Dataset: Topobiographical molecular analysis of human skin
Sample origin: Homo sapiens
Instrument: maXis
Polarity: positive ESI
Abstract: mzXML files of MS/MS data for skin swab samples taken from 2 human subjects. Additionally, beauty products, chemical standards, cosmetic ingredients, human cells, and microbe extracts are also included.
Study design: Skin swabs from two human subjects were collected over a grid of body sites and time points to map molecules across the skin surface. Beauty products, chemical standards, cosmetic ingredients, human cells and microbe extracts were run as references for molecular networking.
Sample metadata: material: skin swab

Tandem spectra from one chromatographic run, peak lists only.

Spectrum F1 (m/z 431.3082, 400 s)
strong (>10%) at m/z 429.3168 / 340.2075.
weak (<10%) at m/z 429.8027 / 428.8023 / 428.2722 / 421.2868 / 420.7894 / 420.2853 / 340.7104 / 329.6853 / 329.1859 / 221.1376 / 199.1250 / 133.0860.

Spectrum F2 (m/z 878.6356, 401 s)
strong (>10%) at m/z 878.6418.
weak (<10%) at m/z 876.4557 / 862.6187 / 861.6171 / 753.9827 / 647.7988 / 640.4118 / 529.3334 / 481.3680 / 475.1895 / 407.3198 / 397.2415 / 397.1521 / 373.0742 / 371.2717 / 272.2661 / 223.1674 / 192.1027 / 189.1573 / 177.1121 / 133.0856 / 111.1143.

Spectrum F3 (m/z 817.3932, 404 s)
strong (>10%) at m/z 817.3974.
weak (<10%) at m/z 814.4501 / 636.3790 / 545.2335 / 441.2617 / 441.2071 / 401.2195 / 399.1755 / 397.2525 / 379.2010 / 377.1974 / 265.1616 / 202.1141 / 201.1095 / 178.0904 / 177.0897 / 161.1289 / 133.0842 / 129.0530 / 123.0405 / 111.0418 / 105.0320.

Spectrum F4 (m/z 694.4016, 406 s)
strong (>10%) at m/z 694.4024 / 497.2766 / 355.2774 / 221.0797 / 191.0739 / 147.0460 / 103.0196.
weak (<10%) at m/z 692.4777 / 691.4138 / 659.3621 / 499.2816 / 498.2796 / 455.2364 / 381.2563 / 377.1891 / 337.0988 / 279.1155 / 239.0889 / 203.1274 / 189.0900 / 168.1078 / 117.0740.

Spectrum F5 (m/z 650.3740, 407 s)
strong (>10%) at m/z 650.3743 / 454.2510 / 453.2511 / 411.2036 / 367.1854 / 338.1011 / 337.0974 / 279.1292 / 239.0956 / 235.0905 / 233.1133 / 191.0707 / 147.0451 / 121.0338 / 103.0196.
weak (<10%) at m/z 638.9434 / 615.3422 / 302.1940 / 221.1523 / 221.0862 / 192.0741 / 121.0994.

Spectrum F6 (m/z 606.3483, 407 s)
strong (>10%) at m/z 606.3508 / 411.2261 / 410.2263 / 409.2231 / 367.1764 / 279.1230 / 239.0908 / 235.0977 / 221.0819 / 191.0727 / 147.0453 / 145.0697 / 103.0195.
weak (<10%) at m/z 571.3160 / 368.1791 / 323.1498 / 321.1684 / 310.1337 / 265.1129 / 233.1197 / 148.0488 / 119.0136.

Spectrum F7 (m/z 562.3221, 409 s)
strong (>10%) at m/z 562.3243 / 366.1987 / 365.1987 / 277.1445 / 235.0972 / 189.0936 / 147.0461.
weak (<10%) at m/z 529.2858 / 528.2870 / 527.2864 / 367.1959 / 323.1505 / 321.1700 / 265.1063 / 239.0978 / 233.1200 / 191.0716 / 161.0971 / 145.0678 / 117.0741 / 103.0194 / 101.0389.

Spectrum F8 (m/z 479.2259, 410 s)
strong (>10%) at m/z 479.2280 / 466.3806 / 465.3786 / 283.1732 / 221.1357 / 177.1112 / 133.0840.
weak (<10%) at m/z 408.3757 / 284.1780 / 280.1479 / 278.1500 / 277.1426 / 271.2631 / 265.1592 / 237.0878 / 195.1122 / 190.0924 / 189.0971 / 183.2078 / 177.0858 / 147.0480 / 105.0217.

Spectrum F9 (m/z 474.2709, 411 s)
strong (>10%) at m/z 278.1479 / 277.1464 / 235.0977 / 189.0929.
weak (<10%) at m/z 471.3391 / 455.3507 / 396.3719 / 367.1939 / 281.1456 / 279.1449 / 237.0949 / 213.1050 / 210.1112 / 188.0993 / 177.1110 / 175.0180 / 161.0981 / 145.0654 / 133.0878 / 127.1504 / 103.0201 / 101.0392.

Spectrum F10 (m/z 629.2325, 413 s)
strong (>10%) at m/z 629.2303 / 627.4305 / 453.3345 / 414.3769 / 413.3784 / 367.2750 / 296.2066 / 280.2095 / 221.0989 / 189.0943 / 131.0857.
weak (<10%) at m/z 520.2740 / 425.3400 / 422.3584 / 421.3457 / 408.7292 / 313.1541 / 279.2020 / 225.1109 / 177.1239 / 139.0706 / 135.0763.

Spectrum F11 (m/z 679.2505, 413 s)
strong (>10%) at m/z 366.1362 / 365.1336 / 338.1032 / 337.1039.
weak (<10%) at m/z 677.4820 / 677.4412 / 676.4451 / 665.4713 / 662.3874 / 658.8818 / 367.1440 / 351.2079 / 340.1191 / 338.1566 / 334.1433 / 245.1305 / 227.1379 / 199.1066 / 183.1086 / 175.0765 / 135.0810 / 125.0975.

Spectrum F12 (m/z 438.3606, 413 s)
strong (>10%) at m/z 422.3543 / 421.3495 / 239.1476 / 133.0847.
weak (<10%) at m/z 315.2925 / 240.1519 / 221.1330 / 195.1205 / 183.2072 / 177.1104 / 151.0941 / 134.0883 / 127.1469.

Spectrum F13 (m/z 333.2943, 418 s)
strong (>10%) at m/z 151.0938 / 150.0590 / 149.0585 / 133.0832 / 105.0326.
weak (<10%) at m/z 331.1844 / 324.0806 / 323.1900 / 319.1993 / 318.1736 / 309.1841 / 296.1005 / 293.0320 / 279.2319 / 276.1507 / 271.1353 / 221.9719 / 193.0517 / 149.8409 / 147.0769 / 113.1331 / 107.0878.

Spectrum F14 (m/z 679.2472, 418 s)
strong (>10%) at m/z 366.1400 / 365.1330 / 338.1041 / 337.1035.
weak (<10%) at m/z 677.4703 / 677.4083 / 663.4297 / 661.4467 / 643.4947 / 508.4204 / 455.3486 / 433.2953 / 402.2185 / 381.2588 / 367.1383 / 276.1311 / 234.1520 / 227.1235 / 213.1087 / 187.1501 / 171.0963 / 135.0764.

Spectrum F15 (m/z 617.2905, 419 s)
strong (>10%) at m/z 617.2938 / 615.4854 / 614.4824 / 601.3200 / 598.4540 / 597.4536 / 415.2588 / 315.2878 / 177.1129 / 133.0859.
weak (<10%) at m/z 614.3634 / 599.4519 / 577.7399 / 567.3975 / 510.3903 / 428.3617 / 416.2651 / 371.2276 / 345.2277 / 337.1043 / 128.1523 / 127.1473.

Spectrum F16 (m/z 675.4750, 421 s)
strong (>10%) at m/z 675.4747 / 366.1378 / 365.1346 / 337.1028.
weak (<10%) at m/z 673.4434 / 659.4589 / 657.4471 / 656.4229 / 519.3555 / 490.3250 / 453.3427 / 388.2496 / 349.2323 / 343.1472 / 338.1111 / 315.1169 / 277.1891 / 229.1902 / 177.1120 / 163.0750 / 133.0834 / 109.1031.

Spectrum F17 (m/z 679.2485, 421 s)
strong (>10%) at m/z 366.1382 / 365.1358 / 338.1052 / 337.1026.
weak (<10%) at m/z 677.4512 / 676.9888 / 676.4739 / 676.4652 / 675.9796 / 667.9714 / 663.4327 / 483.3457 / 403.2542 / 395.2444 / 366.1975 / 333.2390 / 313.1119 / 298.1602 / 261.1170 / 232.1391 / 225.1479 / 153.1148.

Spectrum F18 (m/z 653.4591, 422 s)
strong (>10%) at m/z 653.4643 / 365.1381 / 338.1079 / 337.1032.
weak (<10%) at m/z 651.4456 / 651.3220 / 650.4338 / 650.3558 / 638.4543 / 635.4378 / 377.2057 / 339.1036 / 338.1932 / 313.1738 / 273.1743 / 235.0897 / 227.1229 / 213.1629 / 209.1184 / 163.0728 / 133.0814 / 111.0807.

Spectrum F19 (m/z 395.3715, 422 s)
strong (>10%) at m/z 395.3661 / 377.3228 / 199.1469 / 196.1261 / 195.1209 / 177.0876 / 145.1003.
weak (<10%) at m/z 378.3278 / 377.1960 / 275.2710 / 247.2348 / 242.1922 / 227.1830 / 215.1809 / 201.1634 / 183.2057 / 177.1088 / 173.1282 / 159.1147 / 133.0860 / 117.0705 / 105.0676.

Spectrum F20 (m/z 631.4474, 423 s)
strong (>10%) at m/z 629.2340 / 507.1950 / 409.1253 / 261.1083.
weak (<10%) at m/z 631.4454 / 508.2001 / 410.1261 / 337.1063 / 287.0872 / 189.0148.

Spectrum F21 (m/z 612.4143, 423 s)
strong (>10%) at m/z 612.4095 / 610.4406 / 609.9352 / 609.4379 / 603.8995 / 601.4238 / 600.9169 / 595.3074 / 421.2397 / 401.2053 / 396.3658 / 395.3657 / 377.1960 / 333.1846 / 325.1983 / 261.1223 / 234.1488 / 224.1157 / 177.0852 / 164.0773 / 144.0712 / 103.0751.

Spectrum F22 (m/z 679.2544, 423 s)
strong (>10%) at m/z 677.4269 / 677.3590 / 366.1389 / 365.1342 / 338.1081 / 337.1027.
weak (<10%) at m/z 663.4475 / 641.4785 / 631.3843 / 469.3207 / 415.2349 / 409.3484 / 381.1508 / 367.1466 / 288.1611 / 249.2178 / 227.1213 / 164.0773 / 141.1131 / 125.0940 / 120.0928 / 109.0998.

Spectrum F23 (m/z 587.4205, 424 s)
strong (>10%) at m/z 587.4222 / 579.4124 / 578.9124 / 133.0829.
weak (<10%) at m/z 582.3880 / 580.4200 / 579.9026 / 567.6767 / 531.3890 / 411.3570 / 399.2705 / 376.2103 / 283.2530 / 276.1508 / 227.1679 / 189.0834 / 177.1133 / 175.1029 / 144.0769 / 127.0719 / 124.0776 / 123.0787.

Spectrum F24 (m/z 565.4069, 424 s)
strong (>10%) at m/z 565.4086 / 559.3751 / 557.3988 / 556.8972 / 133.0870.
weak (<10%) at m/z 563.3575 / 562.4025 / 559.8715 / 558.3973 / 545.3565 / 497.7579 / 458.3477 / 435.2319 / 402.2197 / 374.0731 / 297.2238 / 251.1676 / 177.1121 / 146.0972 / 124.0822 / 111.1143 / 102.0643.

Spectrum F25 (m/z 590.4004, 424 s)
strong (>10%) at m/z 590.4009 / 588.4224 / 587.9281 / 587.4215 / 581.3978 / 579.9013 / 579.4186 / 578.9069 / 567.3594 / 536.4009 / 377.2140 / 333.1858 / 327.2020 / 290.0592 / 229.1577 / 177.1071 / 161.1339 / 133.0859.
weak (<10%) at m/z 582.3748 / 277.1660 / 171.1216 / 102.0664.

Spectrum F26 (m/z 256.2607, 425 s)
strong (>10%) at m/z 256.2630 / 163.0740 / 115.0764.
weak (<10%) at m/z 254.1560 / 220.2131 / 181.1179 / 167.1373 / 166.9523 / 149.1336 / 139.1011 / 133.1034 / 131.0835 / 128.1073 / 123.0434 / 117.0900 / 116.0639 / 110.9718 / 96.0398.

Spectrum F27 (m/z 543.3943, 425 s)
strong (>10%) at m/z 543.3969 / 537.3637 / 535.3835 / 534.8808 / 133.0839.
weak (<10%) at m/z 541.3810 / 540.3902 / 537.8618 / 536.8755 / 535.8875 / 525.3809 / 507.4949 / 480.4567 / 428.2465 / 337.1000 / 295.6766 / 289.1526 / 251.0795 / 242.1906 / 241.2509 / 207.1322 / 177.1108.

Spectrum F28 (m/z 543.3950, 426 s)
strong (>10%) at m/z 543.3963 / 537.8597 / 537.3538 / 535.3824 / 534.8832.
weak (<10%) at m/z 538.3676 / 536.3991 / 535.8867 / 525.3737 / 507.4901 / 507.3777 / 436.7717 / 428.7592 / 365.1293 / 337.1050 / 285.2754 / 245.1534 / 177.1112 / 165.0916 / 133.0859 / 117.0924 / 102.0656.

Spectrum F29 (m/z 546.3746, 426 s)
strong (>10%) at m/z 546.3772 / 544.3981 / 543.8964 / 543.3956 / 537.8674 / 537.3553 / 535.8806 / 535.3816 / 534.8841 / 337.1058 / 315.1453 / 177.1142 / 133.0831.
weak (<10%) at m/z 538.3669 / 526.3827 / 525.3383 / 510.3632 / 421.2384 / 395.2406 / 350.2772 / 327.7633 / 201.1562.

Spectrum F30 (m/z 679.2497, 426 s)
strong (>10%) at m/z 366.1366 / 365.1342 / 338.1049 / 337.1046.
weak (<10%) at m/z 677.4442 / 677.4269 / 677.2303 / 663.4431 / 662.4388 / 643.4340 / 470.3304 / 438.3317 / 369.2247 / 367.1379 / 339.1117 / 212.1077 / 169.0835 / 158.9934 / 149.0916 / 148.1180 / 147.0769 / 135.1180.

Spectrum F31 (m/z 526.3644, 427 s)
strong (>10%) at m/z 524.3616 / 523.8607 / 523.3275 / 516.3439 / 515.8535 / 515.3465 / 352.2484 / 217.1049 / 133.0849.
weak (<10%) at m/z 514.8767 / 514.3786 / 493.3454 / 491.3718 / 467.3503 / 337.1777 / 333.1842 / 269.2498 / 245.1326 / 232.1234 / 211.1342 / 177.1055 / 124.0799.

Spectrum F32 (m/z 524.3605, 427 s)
strong (>10%) at m/z 524.3612 / 522.3837 / 522.2131 / 521.8823 / 521.3814 / 521.2128 / 515.8473 / 515.3475 / 513.3725 / 512.8666 / 133.0843.
weak (<10%) at m/z 516.3448 / 513.8652 / 509.3861 / 417.2430 / 414.7617 / 333.1905 / 285.2878 / 263.1288 / 221.1380 / 177.1101 / 177.0886.

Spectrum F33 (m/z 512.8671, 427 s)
strong (>10%) at m/z 512.8667 / 499.2335 / 377.2000 / 177.0884 / 105.0305.
weak (<10%) at m/z 511.3399 / 511.2859 / 509.8228 / 504.3521 / 502.8496 / 502.3282 / 500.7609 / 456.3492 / 406.7550 / 397.2628 / 273.1623 / 269.2399 / 215.0626 / 166.0902 / 157.1013 / 119.0883 / 117.0920.

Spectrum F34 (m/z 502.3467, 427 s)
strong (>10%) at m/z 502.3519 / 500.3704 / 499.8718 / 499.3677 / 494.3295 / 493.8337 / 493.3339 / 492.3614 / 491.8553 / 491.3554 / 490.8562 / 482.8516 / 392.7459 / 384.2355 / 378.2027 / 276.1590 / 221.1344 / 188.0977 / 177.0908 / 133.0833.
weak (<10%) at m/z 481.2542 / 285.2802.

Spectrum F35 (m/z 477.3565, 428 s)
strong (>10%) at m/z 477.3606 / 471.8213 / 471.3249 / 469.8402 / 469.3486 / 468.8449 / 373.2119 / 254.1514 / 133.0851.
weak (<10%) at m/z 472.3353 / 470.3574 / 460.3298 / 447.8988 / 441.3714 / 377.2134 / 370.7330 / 362.2262 / 329.2948 / 327.7573 / 285.2720 / 221.1345 / 166.0979.

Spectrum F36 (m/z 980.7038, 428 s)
strong (>10%) at m/z 980.7029 / 387.4044.
weak (<10%) at m/z 977.5677 / 965.6443 / 963.6783 / 935.6266 / 858.3958 / 855.5962 / 853.3703 / 849.7906 / 774.7265 / 694.3405 / 581.3486 / 503.2155 / 480.4871 / 437.2293 / 339.6537 / 330.3058 / 307.1878 / 294.1197 / 289.1559 / 253.1661.

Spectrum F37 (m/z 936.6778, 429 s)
strong (>10%) at m/z 936.6792.
weak (<10%) at m/z 933.7241 / 932.5357 / 919.6429 / 825.5543 / 772.6913 / 758.6902 / 718.1741 / 543.2375 / 413.0779 / 406.7220 / 395.3552 / 337.1120 / 327.2956 / 265.1646 / 257.2474 / 247.1444 / 214.1336 / 201.1317 / 193.0975 / 185.1103 / 155.1314.

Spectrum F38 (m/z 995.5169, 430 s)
strong (>10%) at m/z 978.5128 / 977.5092 / 802.4286 / 801.4258 / 778.4101 / 777.4054 / 602.3297 / 601.3189 / 577.3005 / 473.2726 / 401.2147 / 377.1945 / 273.1678 / 255.1584 / 201.1102 / 183.0999 / 178.0917 / 177.0892 / 129.0531 / 111.0422 / 105.0316 / 101.0584.

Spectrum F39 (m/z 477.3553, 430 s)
strong (>10%) at m/z 477.3581 / 471.8202 / 471.3211 / 470.3456 / 469.8464 / 469.3467 / 468.8455 / 459.3888 / 373.2136 / 362.2263 / 133.0865 / 124.0777.
weak (<10%) at m/z 373.7106 / 362.7116 / 349.7900 / 330.2445 / 328.8549 / 305.7365 / 243.1414 / 232.1234 / 134.0869 / 102.0663.

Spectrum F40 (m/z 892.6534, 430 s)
strong (>10%) at m/z 892.6545.
weak (<10%) at m/z 888.4908 / 877.6329 / 876.6270 / 875.8951 / 875.6368 / 875.5392 / 623.3549 / 617.3706 / 568.2644 / 517.2294 / 435.9955 / 353.2118 / 300.1858 / 265.1631 / 253.1377 / 227.1530 / 149.0583 / 131.0652 / 129.0586 / 117.0901 / 113.0592.

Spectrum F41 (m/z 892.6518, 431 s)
strong (>10%) at m/z 892.6573.
weak (<10%) at m/z 889.4714 / 877.6221 / 876.6423 / 875.6287 / 791.4111 / 747.6085 / 659.4689 / 525.3154 / 519.0096 / 451.1909 / 352.2184 / 222.1408 / 206.1534 / 193.1235 / 177.1070 / 154.0832 / 152.9205 / 141.1698 / 133.0827 / 130.0860 / 125.0940.

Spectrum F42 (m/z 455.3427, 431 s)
strong (>10%) at m/z 455.3466 / 453.3175 / 450.3213 / 449.8134 / 449.3078 / 447.8299 / 447.3301 / 447.2341 / 446.8290 / 439.3541 / 438.3114 / 415.2140 / 351.1961 / 348.7172 / 340.2083 / 269.1409 / 232.1240 / 229.2034 / 221.1386 / 166.0851 / 133.0884 / 95.0836.

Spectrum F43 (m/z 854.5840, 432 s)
strong (>10%) at m/z 854.5868 / 850.6274 / 578.3036 / 377.1939 / 285.2709 / 254.1984 / 228.0487 / 177.0911 / 105.0323.
weak (<10%) at m/z 852.5621 / 731.3300 / 582.3027 / 335.1873 / 315.1764 / 283.1493 / 277.1793 / 267.0489 / 234.1001 / 213.1078 / 117.0727 / 107.9660 / 102.0582.

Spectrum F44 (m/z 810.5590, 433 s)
strong (>10%) at m/z 810.5631 / 806.6094 / 795.4202 / 377.1973 / 177.0910.
weak (<10%) at m/z 808.5524 / 807.6118 / 807.5029 / 778.4129 / 601.3345 / 578.2966 / 577.2980 / 559.5963 / 337.1012 / 273.1624 / 235.1113 / 201.1091 / 163.0705 / 145.1021 / 131.0698 / 112.0468 / 109.1032.

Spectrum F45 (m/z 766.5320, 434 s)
strong (>10%) at m/z 766.5373 / 763.5732 / 762.5836.
weak (<10%) at m/z 764.4683 / 733.4478 / 711.4967 / 546.6398 / 521.4225 / 451.3222 / 449.3027 / 435.3152 / 399.1159 / 337.1109 / 291.2288 / 286.2775 / 282.2825 / 247.1508 / 229.1200 / 199.1321 / 181.1046 / 177.0870 / 170.1452.

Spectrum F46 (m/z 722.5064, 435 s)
strong (>10%) at m/z 722.5071 / 719.5626 / 718.5477.
weak (<10%) at m/z 720.4952 / 720.4434 / 720.2874 / 719.3731 / 719.2959 / 702.5291 / 701.5424 / 519.3225 / 421.2073 / 399.1820 / 361.3063 / 337.1040 / 272.2005 / 251.0380 / 241.1243 / 237.1460 / 149.0574 / 112.0489 / 97.0968.

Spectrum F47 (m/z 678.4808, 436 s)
strong (>10%) at m/z 678.4859 / 367.1497 / 366.1373 / 365.1342 / 338.1029 / 337.1031.
weak (<10%) at m/z 676.4370 / 675.5474 / 675.4259 / 674.5345 / 658.5092 / 641.4791 / 589.2902 / 437.3252 / 321.1349 / 262.1624 / 230.1926 / 227.1520 / 217.0910 / 215.1459 / 203.1473 / 95.0895.

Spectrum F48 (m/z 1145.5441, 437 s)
strong (>10%) at m/z 1145.5515 / 1142.5918 / 1141.6881 / 1018.7149 / 945.4514 / 769.3688 / 498.8812 / 459.1571 / 277.1265 / 247.1384 / 223.0902 / 220.1188 / 177.0906 / 172.1167 / 172.0828.
weak (<10%) at m/z 1019.7241 / 886.6787 / 580.2708 / 576.6511 / 453.1953 / 285.1570 / 221.1435.

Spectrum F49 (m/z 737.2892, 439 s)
strong (>10%) at m/z 737.2920.
weak (<10%) at m/z 735.6348 / 735.5075 / 735.4680 / 734.6193 / 734.4963 / 623.4244 / 598.8410 / 565.8309 / 477.2285 / 377.1967 / 369.1467 / 356.9582 / 345.1907 / 299.1877 / 230.0568 / 220.9986 / 209.1086 / 185.1185 / 177.0903 / 175.1135 / 150.0893.

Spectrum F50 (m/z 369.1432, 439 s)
strong (>10%) at m/z 369.1437 / 177.0880 / 105.0330.
weak (<10%) at m/z 366.1386 / 361.0874 / 345.0969 / 307.0523 / 289.0291 / 276.0804 / 275.0806 / 270.0790 / 263.0580 / 261.0593 / 257.0661 / 253.0491 / 233.0489 / 203.0254 / 201.1148 / 185.0090 / 170.9917 / 123.0420 / 123.0081.

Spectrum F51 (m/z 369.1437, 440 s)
strong (>10%) at m/z 369.1438 / 367.1403 / 257.0645 / 177.0894 / 105.0318.
weak (<10%) at m/z 367.3295 / 367.2083 / 366.1346 / 361.0973 / 358.2103 / 338.2009 / 326.3091 / 325.3049 / 324.3315 / 319.2387 / 279.2421 / 275.0781 / 263.0581 / 233.1977 / 178.0895 / 159.0325 / 123.0567.

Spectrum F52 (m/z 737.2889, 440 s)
strong (>10%) at m/z 737.2911 / 177.0976.
weak (<10%) at m/z 735.6166 / 616.4696 / 457.2675 / 396.3720 / 389.2321 / 388.1973 / 373.2894 / 359.2534 / 337.1888 / 284.1573 / 232.0727 / 223.1199 / 221.0991 / 195.0987 / 131.0858 / 121.0973 / 119.0516 / 103.0489 / 97.0675 / 95.0826.

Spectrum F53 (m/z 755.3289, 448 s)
strong (>10%) at m/z 367.1373 / 366.1394 / 365.1335.
weak (<10%) at m/z 753.4761 / 752.6295 / 571.3873 / 567.3501 / 527.7336 / 518.2447 / 511.3699 / 416.2033 / 414.2061 / 365.2156 / 283.1561 / 273.1556 / 252.0651 / 251.0423 / 235.1631 / 214.1104 / 194.0475 / 185.0130 / 163.0757.

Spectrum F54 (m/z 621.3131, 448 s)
strong (>10%) at m/z 621.3132 / 619.2976 / 618.2895 / 617.2789 / 589.3982 / 555.2682 / 435.3210 / 433.3112 / 369.6528 / 309.1674 / 297.2292 / 233.0755 / 205.0901 / 142.1425 / 111.0389 / 105.0313 / 95.0894.
weak (<10%) at m/z 613.4175 / 411.3727 / 287.1512 / 282.2969 / 119.0863.

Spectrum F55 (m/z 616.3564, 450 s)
strong (>10%) at m/z 601.3222 / 599.3340 / 563.4269 / 477.2956 / 473.2655 / 448.2350 / 427.3465 / 401.2219 / 379.2065 / 378.1969 / 377.1964 / 275.0798 / 273.1643 / 257.0705 / 201.1123 / 183.1018 / 178.0937 / 177.0897 / 119.0842 / 111.0443 / 105.0319 / 101.0599.

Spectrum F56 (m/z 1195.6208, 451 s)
strong (>10%) at m/z 1195.6230 / 1178.6145 / 1177.6172 / 1001.5411 / 977.5043 / 873.4957 / 801.4284 / 777.3997 / 577.2980 / 473.2714 / 413.1834 / 402.2194 / 401.2142 / 378.1936 / 377.1920 / 273.1669 / 255.1579 / 201.1111 / 178.0950 / 177.0882 / 129.0533 / 111.0438.

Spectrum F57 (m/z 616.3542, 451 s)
strong (>10%) at m/z 614.4876 / 601.3387 / 599.3328 / 500.1478 / 473.2657 / 405.2390 / 379.1986 / 378.1986 / 377.1936 / 355.2290 / 273.1679 / 257.0743 / 225.1122 / 201.1114 / 192.0064 / 178.0892 / 177.0918 / 137.0920 / 111.0427 / 106.0330 / 105.0324 / 101.0646.

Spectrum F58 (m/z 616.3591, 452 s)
strong (>10%) at m/z 614.4128 / 613.4184 / 600.3408 / 599.3375 / 526.3415 / 477.2818 / 405.2454 / 379.2042 / 378.1977 / 377.1910 / 339.1813 / 337.1018 / 322.2759 / 317.1649 / 307.1565 / 294.1436 / 273.2019 / 273.1637 / 199.2022 / 177.0887 / 171.1009 / 105.0344.

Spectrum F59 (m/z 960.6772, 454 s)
strong (>10%) at m/z 960.6843 / 958.5493 / 907.6348 / 310.2844 / 309.2752.
weak (<10%) at m/z 957.6807 / 957.6263 / 944.6406 / 809.4567 / 729.9445 / 623.8223 / 567.8859 / 546.1893 / 437.2465 / 411.1289 / 313.2426 / 264.9966 / 255.1252 / 245.1546 / 173.1434 / 163.0706 / 119.0473.

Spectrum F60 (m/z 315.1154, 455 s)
strong (>10%) at m/z 313.1610 / 300.2275 / 177.0910 / 150.0628 / 149.0591 / 105.0330.
weak (<10%) at m/z 313.2746 / 286.0139 / 281.2426 / 264.1848 / 249.1491 / 152.0762 / 145.1066 / 121.1017 / 116.0533 / 107.0838 / 106.0351.

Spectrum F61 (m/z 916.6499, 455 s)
strong (>10%) at m/z 916.6540 / 899.6108 / 789.9876 / 677.9772 / 565.9646 / 321.9255 / 319.9397 / 309.2759 / 247.9285 / 229.9165 / 177.0916.
weak (<10%) at m/z 913.4605 / 657.9535 / 577.2972 / 545.9548 / 545.2302 / 543.9583 / 378.1945 / 342.9189 / 320.9168 / 310.2831 / 177.1135.

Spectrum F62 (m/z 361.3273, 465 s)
strong (>10%) at m/z 164.1805 / 163.1774 / 105.0994.
weak (<10%) at m/z 340.4193 / 215.1611 / 201.2282 / 195.2361 / 179.2116 / 177.2045 / 165.1842 / 163.0595 / 143.1781 / 106.1023 / 98.0405.

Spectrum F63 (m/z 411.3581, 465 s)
strong (>10%) at m/z 397.6839 / 396.6681 / 394.6531 / 392.4831 / 291.2174 / 269.2605 / 253.2317 / 252.2079 / 251.2059 / 229.1838 / 195.2392 / 177.2011 / 176.8658 / 157.1957 / 137.1811 / 135.1666 / 131.1643 / 121.1389 / 117.1426 / 111.1071 / 105.1015 / 104.9744.
